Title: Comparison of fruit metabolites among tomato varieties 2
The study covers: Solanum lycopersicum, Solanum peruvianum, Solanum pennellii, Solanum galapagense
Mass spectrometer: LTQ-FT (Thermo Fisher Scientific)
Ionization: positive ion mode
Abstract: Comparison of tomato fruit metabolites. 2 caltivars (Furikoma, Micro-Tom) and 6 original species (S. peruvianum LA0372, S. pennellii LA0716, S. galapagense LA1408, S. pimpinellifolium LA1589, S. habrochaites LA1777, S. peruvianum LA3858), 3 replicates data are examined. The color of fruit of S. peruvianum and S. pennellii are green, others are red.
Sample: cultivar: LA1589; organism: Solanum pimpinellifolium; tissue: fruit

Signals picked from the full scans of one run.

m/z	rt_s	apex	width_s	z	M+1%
235.177	424	1.3e4	34	-	-
257.113	427	3.1e4	12	-	-
321.092	429	2.4e4	12	-	-
609.258	429	1.9e4	30	-	-
309.997	429	9.9e3	10	-	-
251.069	432	2.5e4	9	-	-
207.159	434	1.2e4	47	-	-
189.069	436	4.3e4	10	-	-
274.092	436	3.4e4	14	-	-
292.102	436	1.7e4	9	-	-
213.097	438	1.3e4	25	-	-
148.043	439	3.2e4	14	-	-
250.038	439	2.7e4	13	-	-
322.294	439	1.7e4	14	-	-
115.087	439	1.3e4	31	-	-
150.058	441	4.4e4	7	-	-
540.945	441	1.4e4	10	-	-
381.035	443	1.8e4	65	-	-
810.372	443	1.4e4	41	-	-
376.028	443	1.2e4	25	-	-
378.025	443	8.8e3	53	-	-
191.085	444	3.4e4	7	-	-
195.087	444	1.7e4	15	-	-
610.209	444	1.0e4	24	-	-
810.875	448	1.2e4	40	-	-
398.256	449	2.2e4	21	-	-
191.085	451	4.5e4	13	-	-
249.206	451	4.0e4	8	-	-
150.059	453	1.4e4	11	-	-
1139.646	453	9.9e3	8	-	-
230.990	454	5.3e4	7	-	-
159.113	454	1.5e4	23	-	-
198.185	454	1.2e4	27	-	-
377.041	456	4.5e4	91	-	-
294.263	456	2.6e4	28	-	-
1118.716	456	1.2e4	16	-	-
342.085	461	4.2e4	16	-	-
380.032	462	8.7e4	29	-	-
210.061	462	5.6e4	8	-	-
234.061	462	2.7e4	6	-	-
611.286	462	2.4e4	163	-	-
379.038	464	4.8e4	87	-	-
324.207	464	1.3e4	60	-	-
249.206	465	4.2e4	13	-	-
193.034	465	2.0e4	7	-	-
218.066	465	9.1e3	10	-	-
619.043	465	8.6e3	13	-	-
1002.940	467	1.3e4	20	-	-
438.980	469	3.5e4	93	-	-
906.425	469	3.1e4	25	-	-
609.290	469	2.1e4	121	-	-
407.043	469	1.8e4	28	-	-
234.061	470	5.8e4	7	-	-
500.047	470	2.6e4	13	-	-
294.264	470	2.0e4	12	-	-
378.042	470	6.9e3	25	-	-
210.061	472	9.2e4	9	-	-
195.087	472	1.8e4	23	-	-
286.103	472	1.6e4	13	-	-
249.206	474	4.5e4	10	1	22
309.997	474	1.2e4	64	-	-
193.034	476	4.4e4	10	-	-
786.140	476	1.4e4	42	-	-
823.033	476	1.2e4	21	-	-
615.039	476	6.3e3	14	-	-
409.019	477	4.6e4	38	-	-
500.549	477	1.2e4	16	-	-
596.060	479	3.3e4	42	-	-
245.077	479	2.2e4	17	-	-
238.092	479	1.5e4	49	-	-
619.055	479	1.2e4	22	-	-
340.087	479	8.4e3	20	-	-
601.045	481	2.0e4	64	-	-
437.972	481	1.4e4	33	-	-
599.057	481	1.3e4	59	-	-
163.060	481	9.1e3	14	-	-
541.281	481	8.6e3	22	-	-
198.185	483	1.1e4	21	-	-
1098.452	483	8.8e3	33	-	-
193.034	484	6.6e4	9	-	-
1249.179	484	1.1e4	25	2	90
604.047	484	1.0e4	27	-	-
232.988	484	9.8e3	34	-	-
403.091	484	8.9e3	46	-	-
810.372	484	6.4e3	34	-	-
380.033	486	7.3e4	15	-	-
631.007	486	2.1e4	61	-	-
235.064	486	1.4e4	14	-	-
204.087	486	1.2e4	25	-	-
211.064	486	1.0e4	29	-	-
769.114	488	3.4e4	32	1	27
286.103	488	2.0e4	18	-	-
1153.666	488	1.3e4	16	-	-
394.310	488	7.2e3	11	-	-
402.087	490	5.3e4	40	-	-
249.206	490	4.6e4	51	-	-
376.041	490	1.5e4	16	-	-
1103.699	490	1.5e4	79	-	-
385.061	492	6.2e4	35	-	-
577.087	492	2.0e4	37	-	-
801.306	492	1.9e4	81	-	-
1153.166	492	1.8e4	25	-	-
163.060	492	1.0e4	59	-	-
791.083	492	8.4e3	35	-	-
500.048	493	3.7e4	29	-	-
692.074	493	1.5e4	42	-	-
404.034	495	3.1e4	56	-	-
195.088	495	1.9e4	35	-	-
366.285	495	1.2e4	29	-	-
596.562	495	1.1e4	36	-	-
437.103	495	1.0e4	27	-	-
143.118	495	7.5e3	30	-	-
287.221	495	6.8e3	16	-	-
193.034	497	7.0e4	11	-	-
310.113	497	6.4e4	27	-	-
407.043	497	1.4e4	16	-	-
386.064	497	9.5e3	20	-	-
245.077	499	2.7e4	29	-	-
198.185	499	1.2e4	9	-	-
256.043	499	1.2e4	37	-	-
1154.168	499	9.0e3	20	-	-
402.088	501	4.8e4	28	-	-
308.091	501	3.2e4	29	-	-
286.103	501	2.5e4	11	-	-
305.086	501	1.0e4	25	-	-
409.019	503	4.4e4	16	-	-
540.611	503	2.4e4	37	-	-
1102.662	503	7.4e3	16	-	-
193.034	504	5.5e4	24	-	-
1102.694	504	3.7e4	308	-	-
159.113	504	1.9e4	23	-	-
382.029	504	9.2e3	23	-	-
323.097	504	5.9e3	23	-	-
310.109	504	5.5e3	34	-	-
1002.940	506	1.2e4	48	-	-
610.294	506	8.8e3	128	-	-
256.043	506	7.1e3	19	-	-
437.103	508	8.8e3	17	-	-
577.075	508	5.1e3	9	-	-
382.029	509	1.1e4	29	-	-
286.103	511	2.5e4	22	-	-
234.063	511	6.4e3	12	-	-
142.097	511	5.7e3	9	-	-
234.061	515	8.2e4	24	-	-
266.232	515	1.7e4	53	-	-
308.021	515	1.6e4	35	-	-
308.000	515	1.2e4	86	-	-
1002.439	515	1.1e4	73	-	-
407.043	515	1.0e4	32	-	-
287.221	515	8.2e3	21	-	-
177.039	515	7.5e3	7	-	-
340.123	516	9.9e3	26	-	-
410.022	516	7.0e3	46	-	-
378.045	516	5.2e3	19	-	-
294.264	518	2.5e4	39	-	-
191.085	518	4.7e3	10	-	-
380.032	520	9.4e4	86	-	-
619.044	520	9.1e3	27	-	-
325.043	520	8.9e3	22	-	-
423.010	520	5.7e3	19	-	-
377.041	522	4.9e4	104	-	-
252.217	522	7.0e3	26	-	-
198.185	523	1.5e4	36	-	-
324.207	523	1.3e4	67	-	-
340.124	523	6.0e3	8	-	-
454.130	523	4.7e3	9	-	-
277.103	525	2.3e4	38	-	-
250.038	525	1.5e4	48	-	-
150.058	525	1.3e4	29	-	-
195.088	527	1.7e4	13	-	-
218.066	527	1.7e4	21	-	-
143.118	527	1.0e4	44	-	-
1495.784	527	9.6e3	17	-	-
189.069	527	7.7e3	12	-	-
1101.691	528	5.2e4	178	-	-
376.041	528	1.7e4	8	-	-
207.159	528	1.6e4	39	-	-
424.020	528	6.8e3	29	-	-
540.611	530	1.5e4	8	-	-
204.087	530	1.2e4	38	-	-
215.016	530	7.6e3	10	-	-
148.043	532	9.6e3	31	-	-
234.061	533	5.3e4	33	-	-
218.066	533	2.1e4	18	-	-
342.085	533	1.7e4	57	-	-
177.039	533	1.3e4	27	-	-
398.256	533	6.7e3	13	-	-
150.058	535	2.3e4	15	-	-
500.118	535	1.9e4	22	-	-
308.087	535	7.7e3	22	-	-
906.407	535	6.0e3	18	-	-
308.094	537	6.6e3	13	-	-
1003.440	537	6.0e3	40	-	-
308.091	538	9.0e4	29	1	13
230.990	538	6.7e4	12	-	-
210.061	538	5.1e4	29	-	-
437.103	540	7.1e3	17	-	-
191.085	540	6.9e3	17	-	-
148.060	540	6.6e3	18	-	-
906.908	540	6.5e3	27	-	-
802.309	542	6.2e3	21	-	-
195.088	543	1.8e4	26	-	-
379.038	545	4.5e4	91	-	-
249.206	545	4.1e4	15	-	-
906.928	545	2.6e4	85	-	-
378.038	545	2.1e4	154	-	-
286.103	545	2.0e4	38	-	-
193.034	545	2.0e4	24	-	-
252.217	545	9.8e3	35	-	-
238.092	545	7.5e3	36	-	-
454.130	545	7.3e3	17	-	-
287.222	545	6.8e3	59	-	-
322.076	547	1.7e4	9	-	-
1102.663	547	6.4e3	15	-	-
234.061	548	4.2e4	7	-	-
382.029	548	1.2e4	49	-	-
379.032	548	4.6e3	20	-	-
210.061	550	4.6e4	7	-	-
249.206	550	4.1e4	9	1	18
294.264	550	2.4e4	16	-	-
402.087	550	2.2e4	17	-	-
540.611	550	1.7e4	40	3	83
163.060	550	8.0e3	14	-	-
380.042	550	5.2e3	57	-	-
171.076	552	2.6e4	10	-	-
309.997	552	1.2e4	49	-	-
207.159	552	1.2e4	30	-	-
437.972	552	7.8e3	24	-	-
1495.784	552	7.6e3	21	-	-
239.212	552	3.8e3	19	-	-
810.432	554	8.4e3	52	-	-
379.042	554	7.2e3	19	-	-
224.186	554	6.0e3	30	-	-
171.076	555	6.7e4	11	-	-
245.077	555	1.7e4	9	-	-
377.035	555	5.2e3	14	-	-
811.379	555	4.3e3	11	-	-
610.273	561	2.3e4	109	-	-
323.080	561	9.5e3	32	-	-
356.137	561	7.6e3	40	-	-
810.337	561	4.2e3	14	-	-
236.184	563	2.9e4	28	-	-
811.917	563	2.2e4	48	-	-
198.185	563	1.5e4	13	-	-
568.022	563	7.8e3	32	-	-
322.077	566	8.5e4	40	-	-
195.088	566	1.8e4	24	-	-
260.095	566	1.6e4	10	-	-
391.284	566	7.1e3	23	-	-
245.077	568	1.3e4	23	-	-
380.036	568	8.3e3	38	-	-
1118.718	570	1.4e4	31	1	64
310.113	570	1.1e4	34	-	-
625.275	570	5.2e3	10	-	-
376.028	570	5.0e3	17	-	-
294.264	571	2.2e4	14	-	-
339.103	571	1.7e4	19	-	-
148.060	571	9.3e3	23	-	-
204.086	571	8.1e3	9	-	-
810.932	571	8.1e3	31	-	-
322.035	571	5.1e3	12	-	-
252.217	575	1.1e4	19	-	-
540.945	577	1.2e4	19	-	-
738.322	577	9.6e3	26	-	-
360.032	577	3.9e3	19	-	-
818.410	578	1.4e4	59	-	-
163.060	578	8.9e3	32	-	-
198.185	584	1.5e4	21	-	-
259.094	584	1.3e4	22	-	-
810.876	585	1.0e4	28	-	-
279.159	585	5.7e3	19	-	-
266.232	587	1.8e4	48	-	-
612.207	587	8.5e3	24	-	-
625.275	587	6.2e3	14	-	-
376.045	587	5.5e3	30	-	-
256.081	591	3.5e4	9	-	-
238.092	591	1.5e4	7	-	-
250.209	591	8.0e3	31	-	-
611.285	592	2.0e4	19	-	-
324.207	592	1.3e4	26	-	-
198.185	592	1.2e4	8	-	-
204.086	592	8.4e3	14	-	-
373.135	594	6.0e4	10	-	-
195.088	594	1.6e4	34	-	-
810.375	595	1.2e4	61	-	-
378.026	597	1.3e4	12	-	-
148.043	599	9.1e4	5	-	-
1495.787	599	1.9e4	10	-	-
382.029	599	1.1e4	24	-	-
342.085	601	6.2e4	8	-	-
230.990	602	6.5e4	12	-	-
210.061	602	5.6e4	7	-	-
260.095	602	1.7e4	17	-	-
402.087	606	5.6e4	18	-	-
249.206	606	3.6e4	16	-	-
596.061	608	2.2e4	11	-	-
274.092	608	1.6e4	15	-	-
238.092	608	1.6e4	15	-	-
769.113	609	6.6e4	11	1	24
1153.165	609	5.5e4	9	2	70
577.087	609	4.1e4	11	-	-
1249.177	609	3.8e4	8	2	108
404.034	609	2.5e4	9	-	-
321.093	609	1.3e4	8	-	-
198.185	609	1.3e4	15	-	-
253.092	609	9.8e3	11	-	-
786.141	611	1.7e4	15	-	-
322.080	611	1.6e4	9	-	-
692.074	611	1.1e4	9	-	-
234.056	611	8.0e3	11	-	-
500.048	613	2.7e4	17	-	-
380.032	615	7.9e4	11	-	-
210.061	615	7.8e4	11	-	-
230.990	615	6.7e4	20	-	-
438.980	615	2.2e4	20	-	-
631.007	615	1.9e4	15	-	-
601.045	615	1.8e4	17	-	-
801.306	615	1.6e4	28	-	-
308.021	615	1.1e4	11	-	-
379.038	617	4.3e4	17	-	-
409.019	617	3.9e4	24	-	-
256.129	617	1.6e4	9	-	-
407.043	617	1.2e4	18	-	-
308.091	617	1.0e4	32	-	-
599.057	617	1.0e4	9	-	-
470.143	617	7.6e3	17	-	-
1102.659	617	6.5e3	15	-	-
807.059	619	1.2e4	18	-	-
245.077	619	1.2e4	31	-	-
309.997	619	1.0e4	45	-	-
811.378	619	6.0e3	22	-	-
195.087	621	1.6e4	9	-	-
257.113	622	2.5e4	15	-	-
906.426	622	2.4e4	18	2	109
381.035	624	1.5e4	96	-	-
540.945	624	1.1e4	46	-	-
811.435	624	5.7e3	11	-	-
308.000	626	9.8e3	20	-	-
143.118	626	6.7e3	24	-	-
1118.719	628	1.2e4	57	1	88
286.103	628	1.2e4	40	-	-
325.113	628	7.2e3	15	-	-
239.212	628	4.8e3	15	-	-
610.273	630	2.2e4	44	-	-
204.087	630	1.0e4	20	-	-
391.284	630	1.0e4	77	-	-
541.280	630	7.6e3	22	-	-
612.208	630	6.7e3	18	-	-
540.611	632	2.2e4	25	-	-
268.104	632	8.9e3	38	-	-
249.206	633	3.3e4	9	-	-
810.432	633	9.7e3	68	-	-
252.217	633	9.2e3	25	-	-
377.041	635	4.6e4	106	1	15
294.264	635	2.3e4	25	-	-
207.159	635	1.3e4	64	-	-
143.118	635	7.7e3	11	-	-
812.412	635	7.2e3	16	-	-
234.061	637	1.7e4	12	-	-
540.946	637	1.7e4	13	-	-
332.133	639	1.2e4	10	-	-
250.038	639	1.1e4	11	-	-
551.350	639	1.0e4	14	-	-
250.209	639	7.0e3	20	-	-
370.153	639	5.4e3	12	-	-
811.916	641	2.7e4	97	-	-
376.041	641	2.0e4	70	-	-
610.294	642	9.6e3	64	-	-
625.275	642	7.8e3	28	-	-
294.264	644	2.3e4	8	-	-
162.076	644	9.5e3	7	-	-
260.096	647	6.4e4	7	-	-
348.070	647	1.6e4	12	-	-
207.159	647	1.3e4	25	-	-
148.060	647	7.2e3	18	-	-
604.119	649	1.2e4	13	-	-
171.077	651	2.6e4	16	-	-
738.321	651	2.2e4	18	-	-
388.135	651	1.9e4	12	-	-
266.232	651	1.9e4	49	-	-
609.298	651	6.6e3	69	-	-
813.216	652	7.4e4	13	1	31
792.286	652	4.3e4	12	-	-
407.108	652	1.7e4	13	-	-
1101.659	652	8.3e3	21	-	-
142.097	652	7.5e3	19	-	-
753.065	652	4.5e3	10	-	-
259.090	654	2.9e4	12	-	-
818.410	654	1.7e4	50	-	-
319.072	654	1.0e4	8	-	-
259.096	654	1.0e4	15	-	-
310.113	654	8.5e3	27	-	-
182.081	657	2.4e4	7	-	-
378.042	657	5.8e3	18	-	-
311.123	659	2.5e4	15	-	-
294.264	659	2.0e4	15	-	-
1495.773	659	1.1e4	8	-	-
625.273	661	8.0e3	10	-	-
249.206	662	3.6e4	42	-	-
143.118	662	1.0e4	32	-	-
